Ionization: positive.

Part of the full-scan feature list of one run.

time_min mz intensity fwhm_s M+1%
16.30 495.315 1.2e1 4 -
16.31 406.326 5.1e1 6 -
16.31 548.523 3.2e1 7 -
16.31 601.543 3.0e1 6 -
16.31 520.473 2.3e1 8 -
16.31 407.320 1.8e1 5 -
16.31 499.489 1.4e1 4 -
16.31 129.989 1.0e1 8 -
16.32 642.601 2.9e1 11 -
16.32 341.261 1.9e1 5 -
16.32 571.478 1.8e1 8 -
16.33 182.192 3.7e1 9 -
16.33 357.267 3.1e1 4 -
16.33 549.512 3.0e1 4 -
16.33 656.607 2.9e1 7 -
16.33 494.468 1.9e1 6 -
16.33 927.227 1.7e1 5 -
16.33 327.242 1.5e1 6 -
16.34 562.531 4.9e1 17 -
16.34 630.591 4.1e1 9 -
16.34 508.473 2.3e1 4 -
16.34 751.530 1.7e1 7 -
16.34 113.017 1.7e1 2 -
16.35 602.562 4.5e1 11 -
16.35 526.529 3.3e1 5 -
16.35 250.181 2.3e1 3 -
16.35 223.988 1.3e1 5 -
16.35 105.959 1.2e1 5 -
16.35 171.154 9.9e0 4 -
16.35 588.542 4.5e1 5 -
16.35 638.643 4.4e1 6 -
16.35 694.708 2.1e1 11 -
16.35 705.535 1.7e1 3 -
16.35 616.443 1.5e1 9 -
16.36 556.588 2.1e1 8 -
16.36 673.637 1.7e1 2 -
16.37 406.328 4.5e1 3 -
16.37 688.657 3.7e1 3 -
16.37 707.474 2.6e1 7 -
16.37 598.601 2.5e1 6 -
16.37 273.161 2.3e1 10 -
16.37 532.474 2.3e1 6 -
16.37 124.087 7.1e0 5 -
16.38 609.594 2.9e1 9 -
16.38 641.647 1.0e1 6 -
16.39 662.640 3.9e1 6 -
16.39 644.596 3.8e1 6 -
16.39 621.595 3.3e1 7 -
16.39 339.345 2.2e1 7 -
16.39 611.623 1.8e1 5 -
16.39 484.386 1.7e1 4 -
16.40 548.498 4.1e1 3 -
16.40 184.985 3.2e1 4 -
16.40 575.517 3.0e1 20 -
16.40 692.686 2.6e1 5 -
16.40 534.506 2.5e1 5 -
16.40 487.361 2.0e1 10 -
16.40 720.727 1.5e1 8 -
16.40 639.527 1.2e1 5 -
16.41 554.556 4.8e1 17 38
16.41 140.991 2.3e1 4 -
16.41 658.481 1.4e1 6 -
16.41 557.469 1.4e1 4 -
16.41 486.385 1.4e1 9 -
16.41 650.647 5.0e1 9 -
16.41 562.535 3.9e1 10 -
16.41 485.365 3.7e1 2 -
16.41 523.495 1.9e1 7 -
16.41 764.534 1.4e1 3 -
16.41 498.387 1.1e1 5 -
16.42 102.127 2.3e1 12 -
16.42 763.499 2.1e1 4 -
16.42 111.518 1.9e1 7 -
16.43 596.596 5.0e1 11 -
16.43 560.514 3.8e1 17 -
16.43 553.548 3.7e1 4 -
16.43 327.258 2.0e1 5 -
16.43 492.446 1.1e1 6 -
16.44 591.559 3.3e1 5 -
16.44 619.597 2.9e1 3 -
16.44 521.482 2.1e1 5 -
16.44 541.546 1.5e1 3 -
16.44 744.724 1.3e1 6 -
16.45 526.515 4.4e1 5 -
16.45 634.628 4.4e1 4 -
16.45 524.499 4.3e1 7 42
16.45 837.587 3.3e1 4 -
16.45 676.657 3.3e1 8 -
16.45 612.609 2.8e1 4 -
16.45 716.697 2.5e1 6 -
16.45 182.963 2.0e1 8 -
16.45 482.472 1.8e1 5 -
16.45 250.178 1.7e1 4 -
16.45 438.374 1.6e1 5 -
16.45 710.665 1.4e1 4 -
16.46 630.579 4.2e1 6 -
16.46 524.511 3.7e1 7 -
16.46 561.500 3.6e1 9 -
16.46 714.629 2.0e1 5 -
16.46 611.630 2.7e1 4 -
16.46 631.592 2.6e1 5 -
16.46 537.518 2.3e1 6 -
16.46 145.962 1.3e1 6 -
16.47 548.520 3.8e1 6 -
16.47 793.554 3.1e1 4 -
16.47 445.315 2.8e1 10 -
16.48 648.636 4.7e1 10 52
16.48 593.567 4.1e1 14 -
16.48 595.581 4.0e1 7 -
16.49 565.548 3.8e1 6 -
16.49 623.617 3.2e1 6 -
16.49 690.681 2.9e1 4 -
16.50 605.574 4.5e1 10 -
16.50 666.673 3.4e1 4 -
16.50 563.517 3.2e1 8 -
16.50 617.568 2.8e1 9 -
16.50 546.495 2.7e1 11 -
16.50 688.662 2.4e1 4 -
16.50 521.470 2.0e1 4 -
16.50 747.542 1.8e1 4 -
16.50 140.996 1.6e1 4 -
16.50 489.326 1.2e1 4 -
16.50 512.401 1.1e1 4 -
16.51 661.633 1.9e1 4 -
16.51 613.531 1.7e1 3 -
16.52 596.602 4.6e1 11 -
16.52 607.582 3.5e1 6 -
16.52 112.088 2.4e1 14 -
16.52 548.504 3.2e1 9 -
16.52 680.682 3.0e1 8 -
16.52 397.335 2.4e1 5 -
16.52 702.703 1.9e1 3 -
16.52 790.577 1.0e1 4 -
16.53 512.525 3.0e1 4 -
16.54 406.333 4.4e1 4 -
16.54 602.547 3.5e1 5 -
16.54 672.628 3.1e1 5 -
16.54 583.594 2.5e1 5 -
16.54 691.677 2.0e1 10 -
16.54 523.487 1.8e1 6 -
16.54 136.018 1.4e1 6 -
16.54 744.745 1.0e1 4 -
16.55 522.498 3.7e1 17 -
16.55 401.285 3.7e1 5 -
16.55 610.627 3.5e1 6 -
16.55 619.581 3.2e1 4 -
16.55 510.507 2.4e1 4 -
16.55 335.274 1.3e1 6 -
16.56 638.640 4.5e1 3 -
16.56 581.578 4.0e1 12 -
16.56 313.242 3.1e1 3 -
16.56 551.514 2.9e1 8 -
16.56 575.517 2.8e1 4 -
16.56 103.958 2.6e1 22 -
16.56 217.109 2.3e1 5 -
16.56 184.984 2.2e1 7 -
16.57 650.652 4.9e1 3 -
16.57 182.189 4.5e1 5 -
16.57 588.544 3.3e1 13 -
16.57 525.505 3.0e1 4 -
16.57 102.130 2.3e1 9 -
16.57 429.319 2.3e1 4 -
16.57 733.562 1.8e1 4 -
16.57 538.531 4.6e1 5 -
16.57 636.623 4.5e1 7 -
16.57 661.493 3.4e1 5 -
16.57 609.615 3.3e1 5 -
16.57 498.492 2.8e1 4 -
16.57 556.575 2.7e1 9 -
16.57 706.723 2.3e1 3 65
16.57 642.564 2.2e1 3 -
16.57 520.487 2.2e1 11 -
16.57 649.631 1.9e1 5 -
16.57 670.620 1.8e1 4 -
16.57 129.984 1.2e1 5 -
16.58 624.636 3.6e1 7 -
16.58 534.494 3.6e1 13 -
16.58 601.544 3.4e1 5 -
16.58 584.488 1.9e1 3 -
16.58 393.301 1.5e1 5 -
16.58 599.594 1.3e1 4 -
16.58 730.590 1.2e1 4 -
16.59 646.619 4.5e1 13 -
16.59 593.560 4.2e1 4 -
16.59 540.549 3.1e1 6 -
16.59 626.549 2.5e1 4 -
16.59 675.623 2.1e1 4 -
16.59 541.563 1.5e1 3 -
16.59 446.327 1.4e1 4 -
16.60 562.524 3.6e1 7 -
16.60 217.106 2.7e1 9 -
16.60 443.340 2.6e1 6 -
16.61 630.593 3.8e1 13 -
16.61 547.486 2.6e1 4 -
16.61 765.504 1.0e1 7 -
16.62 401.291 3.6e1 4 -
16.62 589.544 3.0e1 2 -
16.62 629.564 2.8e1 8 -
16.62 623.629 2.8e1 5 -
16.62 103.955 2.7e1 5 -
16.62 537.512 2.6e1 5 -
16.62 496.474 2.6e1 3 -
16.62 105.956 9.8e0 8 -
16.63 607.595 3.5e1 5 -
16.63 173.080 1.4e1 4 -
16.63 149.939 9.1e0 9 -
16.63 615.552 3.3e1 3 -
16.63 619.449 2.0e1 3 -
16.63 380.340 1.8e1 7 -
16.63 689.572 1.6e1 6 -
16.63 700.646 1.6e1 5 -
16.63 639.541 1.4e1 6 -
16.63 484.492 1.3e1 8 -
16.63 452.402 9.2e0 3 -
16.64 338.346 5.1e1 11 -
16.64 591.551 4.1e1 18 -
16.64 560.512 3.3e1 12 -
16.64 702.682 3.2e1 5 -
16.64 443.330 2.7e1 6 -
16.64 327.250 1.9e1 6 -
16.64 543.465 1.7e1 5 -
16.64 673.658 1.4e1 3 -
16.65 524.509 4.9e1 10 -
16.65 548.512 3.8e1 10 -
16.65 607.588 3.4e1 4 -
16.65 663.484 2.8e1 4 -
16.65 561.507 2.5e1 11 -
16.65 706.703 2.3e1 5 -
16.65 623.501 2.0e1 5 -
16.65 655.611 1.7e1 3 -
16.65 635.406 1.1e1 4 -
16.66 538.522 4.7e1 5 -
16.66 576.550 4.4e1 6 -
16.66 646.611 3.9e1 6 -
16.66 602.555 3.9e1 3 -
16.66 672.629 3.3e1 5 -
16.66 605.565 2.9e1 4 -
16.66 526.533 2.5e1 5 -
16.66 682.644 1.9e1 4 -
16.66 521.474 1.7e1 6 -
16.66 102.071 1.1e1 5 -
16.67 660.631 3.8e1 6 -
16.67 751.531 1.5e1 3 -
16.67 484.385 1.5e1 3 -
16.67 139.986 1.2e1 4 -
16.68 650.635 4.6e1 4 -
16.68 644.594 3.6e1 4 -
16.68 399.304 3.1e1 5 -
16.68 575.529 2.8e1 5 -
16.68 487.362 2.6e1 7 -
16.68 523.494 2.6e1 11 -
16.68 511.489 1.8e1 10 -
16.68 538.533 4.4e1 7 -
16.68 678.673 3.3e1 10 -
16.68 539.523 3.0e1 6 -
16.68 635.614 2.7e1 3 -
16.68 619.593 2.7e1 5 -
16.68 703.584 1.2e1 5 -
16.69 546.499 2.4e1 3 -
16.69 547.488 2.2e1 5 -
16.69 494.444 2.1e1 4 -
16.69 431.243 1.6e1 5 -
16.69 705.636 1.2e1 5 -
16.69 358.278 9.1e0 8 -
16.70 552.548 4.9e1 5 -
16.70 357.260 4.7e1 22 -
16.70 586.509 2.6e1 6 -
16.70 601.534 2.4e1 5 -
16.70 518.467 1.8e1 5 -
16.70 533.358 1.4e1 11 -
16.70 513.424 8.5e0 3 -
16.71 525.516 2.1e1 3 -
16.71 397.325 1.3e1 5 -
16.71 139.990 7.6e0 3 -
16.72 341.266 2.7e1 13 -
16.72 273.170 2.3e1 6 -
16.73 644.613 3.4e1 5 -
16.73 556.579 1.9e1 6 -
16.73 518.453 1.6e1 5 -
16.73 677.487 1.5e1 6 -
16.73 927.256 1.3e1 6 -
16.74 603.567 3.5e1 4 -
16.74 572.496 2.4e1 4 -
16.74 489.337 2.3e1 6 -
16.74 675.642 1.5e1 4 -
16.74 480.437 1.4e1 3 -
16.74 693.704 1.2e1 5 -
16.74 136.018 1.2e1 4 -
16.74 401.290 4.1e1 3 -
16.74 624.192 3.7e1 6 -
16.74 712.656 2.0e1 5 -
16.74 509.472 1.7e1 6 -
16.74 149.935 1.0e1 2 -
16.75 551.532 3.4e1 4 -
16.75 670.602 2.7e1 3 -
16.75 663.466 2.7e1 4 -
16.75 112.087 2.6e1 15 -
16.75 714.664 2.4e1 6 -
16.76 182.191 4.6e1 17 -
16.76 612.186 3.6e1 9 -
16.76 443.335 2.7e1 4 -
16.76 533.476 2.1e1 3 -
16.76 507.462 1.4e1 7 -
16.77 615.550 3.1e1 5 -
16.77 102.127 2.7e1 6 -
16.77 641.583 1.7e1 4 -
16.77 512.407 1.5e1 3 -
16.78 538.525 4.9e1 16 -
16.78 406.335 3.9e1 8 -
16.78 624.620 3.7e1 5 -
16.78 217.104 3.2e1 6 -
16.78 688.660 3.2e1 9 -
16.78 640.215 1.6e1 4 -
16.79 565.540 3.9e1 6 -
16.79 589.535 3.6e1 9 -
16.79 621.615 2.9e1 5 -
16.79 522.491 2.8e1 6 -
16.79 707.471 1.9e1 4 -
16.79 494.450 1.9e1 5 -
16.79 521.460 1.6e1 7 -
16.79 542.448 1.4e1 6 -
16.79 369.303 1.3e1 5 -
16.79 570.587 2.2e1 6 -
16.79 747.554 1.9e1 7 -
16.80 549.503 3.1e1 5 -
16.80 424.372 2.2e1 5 -
16.80 611.630 2.0e1 4 -
16.80 559.470 1.8e1 5 -
16.80 265.961 1.2e1 3 -
16.80 928.248 9.6e0 4 -
16.81 579.558 5.0e1 23 -
16.81 652.654 4.1e1 16 -
16.81 644.596 3.6e1 6 -
16.81 534.495 3.5e1 6 -
16.81 510.483 3.2e1 4 -
16.81 149.020 3.1e1 8 -
16.81 494.460 2.5e1 11 -
16.81 587.534 2.4e1 4 -
16.81 586.515 2.4e1 4 -
16.81 700.671 2.2e1 4 -
16.81 355.270 1.8e1 10 -
16.82 554.560 4.7e1 4 -
16.82 660.645 3.9e1 7 66
16.82 662.657 3.8e1 8 -
16.82 527.420 1.1e1 6 -
16.83 674.627 3.8e1 5 -
16.83 605.572 3.7e1 8 -
16.83 526.527 3.2e1 9 -
16.83 313.241 3.2e1 6 -
16.83 261.135 2.2e1 5 -
16.83 250.177 1.5e1 7 -
16.84 658.608 3.7e1 4 -
16.84 647.635 2.3e1 4 -
16.84 763.516 2.1e1 6 -
16.84 507.451 1.6e1 4 -
16.84 499.406 1.3e1 6 -
16.84 552.545 4.4e1 8 -
16.84 602.548 3.7e1 9 -
16.84 535.485 2.5e1 7 -
16.84 720.720 2.0e1 9 -
16.85 573.506 2.9e1 7 -
16.86 607.587 3.5e1 6 -
16.86 574.529 3.5e1 7 -
16.86 595.587 3.2e1 11 -
16.86 547.490 1.8e1 5 -
16.87 610.175 2.6e1 3 -
16.87 707.489 2.1e1 4 -
16.88 385.294 3.2e1 5 -
16.88 705.527 2.7e1 4 -
16.88 170.095 1.4e1 7 -
16.88 452.391 1.2e1 4 -
16.89 632.602 5.0e1 17 -
16.89 636.635 4.7e1 6 -
16.89 610.615 4.7e1 24 -
16.89 581.566 3.4e1 5 -
16.89 686.654 2.6e1 3 -
16.89 626.550 2.2e1 4 -
16.90 646.621 4.4e1 5 -
16.90 674.649 4.3e1 3 -
16.90 554.554 4.2e1 7 -
16.90 593.577 4.1e1 4 -
16.90 567.549 4.0e1 14 -
16.90 563.526 3.5e1 7 -
16.90 670.596 2.6e1 7 -
16.90 102.091 2.0e1 13 -
16.90 703.670 1.4e1 3 -
16.90 339.343 1.2e1 4 -
16.90 660.638 4.7e1 8 -
16.90 631.580 4.1e1 4 -
16.90 536.501 3.8e1 7 -
16.90 644.612 3.6e1 6 -
16.90 619.589 3.1e1 5 -
16.90 553.547 3.0e1 4 -
16.90 613.555 2.2e1 4 -
16.90 103.958 1.9e1 8 -
16.90 718.704 1.8e1 4 -
16.90 611.518 1.8e1 4 -
16.90 730.676 1.7e1 3 -
16.91 357.263 5.0e1 10 -
16.91 595.577 3.8e1 3 -
